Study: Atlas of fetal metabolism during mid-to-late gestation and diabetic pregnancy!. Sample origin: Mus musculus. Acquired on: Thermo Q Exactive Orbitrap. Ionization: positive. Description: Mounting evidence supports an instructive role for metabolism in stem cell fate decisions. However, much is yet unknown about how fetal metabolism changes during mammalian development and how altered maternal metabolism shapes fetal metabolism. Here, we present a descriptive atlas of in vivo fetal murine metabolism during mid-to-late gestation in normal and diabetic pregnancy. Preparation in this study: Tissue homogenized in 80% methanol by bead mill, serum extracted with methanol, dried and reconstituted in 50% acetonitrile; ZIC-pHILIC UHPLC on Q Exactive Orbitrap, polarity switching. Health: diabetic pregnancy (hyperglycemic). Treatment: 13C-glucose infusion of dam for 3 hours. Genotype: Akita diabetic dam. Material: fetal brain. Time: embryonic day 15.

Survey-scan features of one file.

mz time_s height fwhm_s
277.093 1145 7.7e4 82
860.590 1145 1.7e4 55
740.651 1145 1.6e4 52
778.607 1145 1.1e4 52
250.091 1145 1.0e4 38
112.931 1145 9.3e3 93
946.569 1145 8.8e3 44
176.884 1148 1.8e4 31
350.005 1148 8.6e3 62
618.687 1148 7.5e3 55
212.059 1152 3.4e4 31
198.006 1162 5.4e3 38
212.126 1169 4.2e4 41
118.100 1169 6.4e3 205
205.117 1173 5.2e3 146
101.060 1173 4.8e3 205
212.175 1176 3.1e4 45
418.754 1176 1.3e4 49
372.776 1176 1.0e4 41
163.074 1176 5.3e3 24
280.843 1176 5.3e3 24
129.065 1176 5.1e3 38
362.788 1176 4.6e3 17
254.863 1180 2.8e4 72
454.722 1180 8.0e3 38
228.884 1180 6.4e3 34
336.808 1183 2.1e4 41
234.864 1183 1.8e4 35
402.780 1183 6.5e3 35
256.861 1183 6.3e3 31
81.017 1183 6.1e3 212
374.773 1183 5.1e3 17
250.806 1183 4.8e3 21
298.853 1183 4.8e3 21
384.791 1183 4.8e3 17
310.830 1183 4.3e3 14
250.842 1186 2.5e4 41
332.787 1186 1.3e4 38
290.830 1186 1.2e4 41
438.748 1186 8.9e3 41
236.862 1186 7.3e3 31
520.692 1186 7.0e3 21
376.800 1186 5.7e3 14
536.667 1186 5.0e3 24
292.828 1186 4.8e3 24
174.916 1186 4.6e3 24
215.156 1186 4.2e3 21
212.061 1190 4.7e4 38
212.012 1190 3.0e4 21
212.178 1190 2.1e4 31
320.835 1190 1.6e4 48
332.840 1190 1.2e4 34
174.895 1190 1.1e4 41
406.838 1190 7.0e3 21
294.884 1190 6.4e3 24
154.917 1190 6.2e3 38
117.065 1190 6.2e3 222
252.840 1190 6.0e3 28
414.786 1190 5.0e3 21
194.876 1194 2.9e4 48
238.890 1194 2.2e4 31
316.813 1194 1.5e4 28
274.857 1194 1.4e4 31
250.895 1194 1.3e4 31
410.817 1194 1.2e4 24
212.851 1194 1.2e4 38
356.802 1194 1.1e4 38
366.820 1194 1.0e4 24
220.888 1194 8.1e3 21
422.773 1194 6.8e3 17
235.902 1194 6.6e3 34
277.198 1194 4.5e3 38
218.890 1197 2.7e4 24
211.956 1197 1.3e4 42
196.877 1197 1.1e4 28
428.819 1197 1.1e4 24
316.866 1197 1.1e4 24
244.882 1197 9.7e3 28
372.861 1197 9.0e3 24
328.872 1197 8.8e3 21
371.987 1197 8.7e3 17
212.911 1197 6.7e3 24
282.879 1197 6.0e3 17
253.179 1197 5.8e3 174
398.812 1197 5.7e3 14
197.152 1197 4.9e3 49
268.862 1197 4.5e3 14
266.864 1200 2.8e4 28
234.868 1200 2.6e4 28
328.864 1200 1.6e4 24
258.883 1200 1.5e4 24
212.940 1200 1.0e4 31
235.955 1200 1.0e4 38
200.934 1200 9.3e3 31
244.924 1200 7.7e3 31
454.810 1200 7.6e3 21
266.905 1200 6.4e3 24
177.085 1200 5.4e3 21
188.023 1200 5.3e3 28
154.085 1200 4.3e3 42
142.026 1204 3.1e4 56
156.945 1204 2.5e4 38
272.031 1204 2.2e4 35
289.932 1204 1.9e4 42
146.925 1204 1.9e4 38
234.921 1204 1.4e4 31
394.844 1204 1.3e4 28
290.916 1204 1.2e4 31
300.839 1204 1.2e4 28
228.005 1204 9.7e3 31
350.846 1204 8.1e3 18
218.041 1204 7.8e3 31
356.013 1204 6.5e3 18
312.024 1204 6.5e3 14
322.901 1204 5.2e3 28
180.101 1204 4.5e3 63
209.068 1207 8.3e4 70
184.919 1207 5.8e4 42
218.895 1207 2.8e4 46
202.917 1207 2.7e4 35
178.902 1207 2.6e4 35
136.946 1207 2.0e4 35
356.887 1207 1.7e4 35
312.898 1207 1.6e4 35
222.916 1207 1.5e4 28
219.928 1207 1.4e4 38
378.871 1207 1.3e4 119
158.921 1207 1.2e4 45
278.911 1207 8.7e3 24
367.909 1207 8.3e3 59
196.937 1207 7.0e3 21
308.880 1207 6.5e3 24
152.923 1207 6.4e3 18
159.101 1207 5.8e3 153
313.932 1207 5.8e3 21
300.893 1207 5.7e3 24
500.866 1207 5.6e3 18
216.923 1207 5.5e3 14
211.168 1207 5.2e3 28
241.084 1207 4.2e3 38
212.129 1211 5.2e4 94
250.890 1211 1.4e4 35
242.909 1211 1.3e4 35
284.865 1211 1.3e4 31
180.903 1211 1.1e4 38
434.865 1211 1.1e4 31
438.836 1211 1.0e4 105
312.890 1211 9.9e3 28
212.120 1211 7.7e3 42
204.914 1211 6.3e3 31
228.909 1211 5.8e3 18
112.075 1211 5.1e3 56
212.116 1214 1.7e4 45
212.074 1214 1.5e4 59
390.875 1214 1.0e4 49
216.158 1214 4.8e3 42
147.168 1214 3.8e3 21
124.041 1218 6.2e3 52
106.971 1221 6.0e3 153
139.075 1221 4.1e3 87
142.051 1221 4.1e3 31
84.081 1221 4.0e3 38
212.175 1225 3.6e4 31
206.943 1225 1.0e4 153
164.091 1225 6.7e3 212
168.945 1228 4.8e4 173
255.230 1228 4.8e3 63
328.909 1232 5.0e3 38
198.961 1235 7.3e3 153
180.963 1235 7.3e3 150
189.122 1235 4.3e3 129
281.969 1235 3.9e3 14
201.158 1239 4.8e3 38
226.096 1239 4.0e3 52
140.971 1242 3.1e4 160
228.949 1242 1.2e4 160
406.885 1246 9.0e3 153
171.088 1246 4.5e3 42
212.176 1249 3.2e4 17
142.947 1249 2.4e4 166
259.961 1249 5.2e3 136
223.979 1249 4.8e3 135
223.953 1249 4.7e3 139
164.929 1253 1.5e4 160
422.861 1253 9.7e3 167
184.960 1253 9.4e3 153
154.989 1253 7.0e3 66
118.050 1253 5.4e3 160
133.097 1253 5.2e3 146
212.060 1256 5.7e4 77
219.982 1256 4.2e4 163
340.914 1256 2.1e4 163
220.924 1256 5.9e3 136
274.934 1256 5.2e3 56
244.226 1256 4.7e3 24
137.024 1256 4.4e3 63
176.127 1256 4.4e3 66
437.922 1256 4.3e3 17
155.989 1260 7.8e3 157
423.180 1260 6.6e3 146
